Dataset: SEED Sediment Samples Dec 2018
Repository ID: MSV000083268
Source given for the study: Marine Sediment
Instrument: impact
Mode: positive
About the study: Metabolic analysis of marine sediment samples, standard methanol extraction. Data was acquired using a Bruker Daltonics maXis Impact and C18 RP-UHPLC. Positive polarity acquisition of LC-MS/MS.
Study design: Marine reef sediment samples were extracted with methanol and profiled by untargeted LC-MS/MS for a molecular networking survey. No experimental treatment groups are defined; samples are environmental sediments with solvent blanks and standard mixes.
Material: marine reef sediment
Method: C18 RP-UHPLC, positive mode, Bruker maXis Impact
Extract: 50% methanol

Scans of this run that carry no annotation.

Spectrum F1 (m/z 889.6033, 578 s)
158.961=0.01
200.946=0.01
226.946=0.02
227.197=0.01
420.874=0.01
889.603=1.00

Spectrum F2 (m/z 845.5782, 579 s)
845.578=1.00

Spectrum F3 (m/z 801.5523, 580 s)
801.553=1.00

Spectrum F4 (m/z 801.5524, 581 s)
801.553=1.00
801.932=0.01

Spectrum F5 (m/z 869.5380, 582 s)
200.947=0.06
226.947=0.11
801.552=1.00
802.558=0.50
803.558=0.14
865.620=0.04

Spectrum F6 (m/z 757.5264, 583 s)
757.527=1.00

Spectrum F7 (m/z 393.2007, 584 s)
90.975=0.12
149.018=0.04
158.960=0.07
391.187=0.05
393.200=1.00

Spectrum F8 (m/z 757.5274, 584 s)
757.528=1.00

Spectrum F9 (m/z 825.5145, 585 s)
158.961=0.20
200.947=0.12
216.919=0.23
218.914=0.06
226.946=0.40
352.891=0.13
420.873=0.09
757.527=1.00
758.532=0.52
759.532=0.13
821.604=0.05
822.609=0.06
823.604=0.06
825.524=0.22

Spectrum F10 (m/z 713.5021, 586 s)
713.502=1.00

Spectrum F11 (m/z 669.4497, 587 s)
90.974=0.11
158.959=0.28
184.885=0.04
200.948=0.44
216.918=0.14
226.946=0.58
227.948=0.04
228.953=0.05
252.871=0.04
311.289=0.14
326.889=0.06
336.921=0.06
667.387=0.05
669.451=1.00

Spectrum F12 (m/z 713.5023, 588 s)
713.502=1.00

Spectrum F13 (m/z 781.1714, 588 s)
158.960=0.02
200.948=0.04
216.918=0.03
226.946=0.05
242.935=0.01
310.832=0.01
310.922=0.01
352.880=0.01
370.879=0.01
378.906=0.01
438.857=0.01
713.505=0.02
714.512=0.01
781.170=1.00

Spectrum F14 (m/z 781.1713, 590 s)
90.975=0.06
158.960=0.11
174.950=0.05
184.883=0.03
200.947=0.12
216.918=0.09
226.946=0.28
310.824=0.03
336.922=0.06
342.856=0.04
388.847=0.04
404.912=0.05
446.891=0.05
781.171=1.00

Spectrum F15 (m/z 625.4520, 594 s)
158.959=0.02
216.918=0.02
226.947=0.02
475.983=0.02
477.980=0.02
539.994=0.07
558.007=0.02
622.016=0.56
623.020=0.12
625.451=1.00

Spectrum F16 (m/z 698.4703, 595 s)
90.974=0.13
158.959=0.22
190.921=0.03
200.947=0.14
216.918=0.02
218.910=0.06
226.946=0.69
232.904=0.03
294.933=0.02
326.898=0.03
362.847=0.04
362.916=0.12
430.903=0.06
698.473=1.00

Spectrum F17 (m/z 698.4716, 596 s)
90.975=0.13
158.960=0.25
200.949=0.15
218.917=0.10
226.946=0.96
227.951=0.04
232.904=0.03
258.909=0.03
294.931=0.05
310.923=0.03
336.922=0.04
362.921=0.11
430.824=0.03
698.470=1.00

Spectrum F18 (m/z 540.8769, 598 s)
64.977=0.07
90.975=0.05
158.959=0.04
200.947=1.00
226.947=0.06
256.258=0.42
257.260=0.08
268.935=0.03
282.276=0.03
283.257=0.10
284.291=0.13
285.292=0.04
311.289=0.34
312.291=0.08

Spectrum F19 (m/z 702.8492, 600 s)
90.975=0.10
158.960=0.23
200.947=0.09
216.917=0.05
226.947=1.00
227.946=0.04
294.859=0.05
294.934=0.04
362.848=0.03
362.921=0.11
699.450=0.04
699.958=0.09
700.458=0.06
700.958=0.06

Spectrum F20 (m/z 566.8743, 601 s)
90.975=0.21
158.960=0.50
184.885=0.05
216.919=0.03
226.945=1.00
227.952=0.05
252.866=0.04
282.272=0.09
283.277=0.04
294.930=0.05
309.323=0.04
310.302=0.15
327.329=0.07
564.593=0.12

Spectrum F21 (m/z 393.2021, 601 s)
90.974=0.12
158.962=0.06
226.944=0.06
391.188=0.04
393.200=1.00

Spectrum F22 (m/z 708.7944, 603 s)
90.974=0.12
158.961=0.24
174.946=0.13
200.947=1.00
216.918=0.08
226.945=0.43
232.908=0.12
310.917=0.06
320.861=0.06
336.919=0.29
368.881=0.13
684.080=0.07
689.744=0.06
707.148=0.18

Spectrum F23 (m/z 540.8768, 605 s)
64.977=0.05
90.976=0.03
158.959=0.05
184.883=0.04
200.948=1.00
226.946=0.08
256.256=0.17
257.263=0.06
274.275=0.04
283.255=0.07
284.286=0.13
311.288=0.17
312.293=0.05
336.921=0.05

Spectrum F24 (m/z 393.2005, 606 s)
90.977=0.12
158.962=0.09
226.946=0.04
393.201=1.00

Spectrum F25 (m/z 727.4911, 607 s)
90.975=0.08
158.960=0.12
200.947=0.16
216.917=0.25
218.915=0.09
226.946=0.46
252.869=0.08
320.855=0.12
352.892=0.07
388.836=0.07
685.418=0.26
686.420=0.09
704.426=0.08
727.489=1.00

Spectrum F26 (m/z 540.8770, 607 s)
64.976=0.07
90.976=0.05
158.960=0.07
184.886=0.04
200.948=1.00
216.919=0.04
256.258=0.21
257.267=0.08
282.275=0.04
283.253=0.07
284.287=0.08
311.286=0.23
312.292=0.04
336.919=0.08

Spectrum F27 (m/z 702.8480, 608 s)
90.974=0.11
158.961=0.30
200.948=0.11
226.945=1.00
294.857=0.04
294.931=0.05
362.916=0.14
430.905=0.04
699.446=0.06
700.451=0.04
700.951=0.05

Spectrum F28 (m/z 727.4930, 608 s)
90.975=0.13
158.960=0.24
200.948=0.14
216.919=0.37
218.914=0.17
226.946=0.48
252.871=0.13
320.856=0.15
336.918=0.10
685.422=0.23
686.423=0.09
704.089=0.11
704.427=0.14
727.489=1.00

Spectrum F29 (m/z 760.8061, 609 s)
158.960=0.28
200.949=0.09
216.917=0.54
218.916=0.09
226.946=1.00
294.935=0.05
352.890=0.30
354.884=0.05
362.920=0.13
420.874=0.17
422.870=0.06
430.902=0.05
757.513=0.04
758.523=0.04

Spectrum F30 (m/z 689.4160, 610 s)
90.975=0.19
158.960=0.39
200.947=0.14
216.919=0.71
218.915=0.14
226.946=1.00
294.935=0.06
352.886=0.15
362.916=0.08
420.872=0.08
619.513=0.09
686.444=0.16
687.434=0.09
689.417=0.37
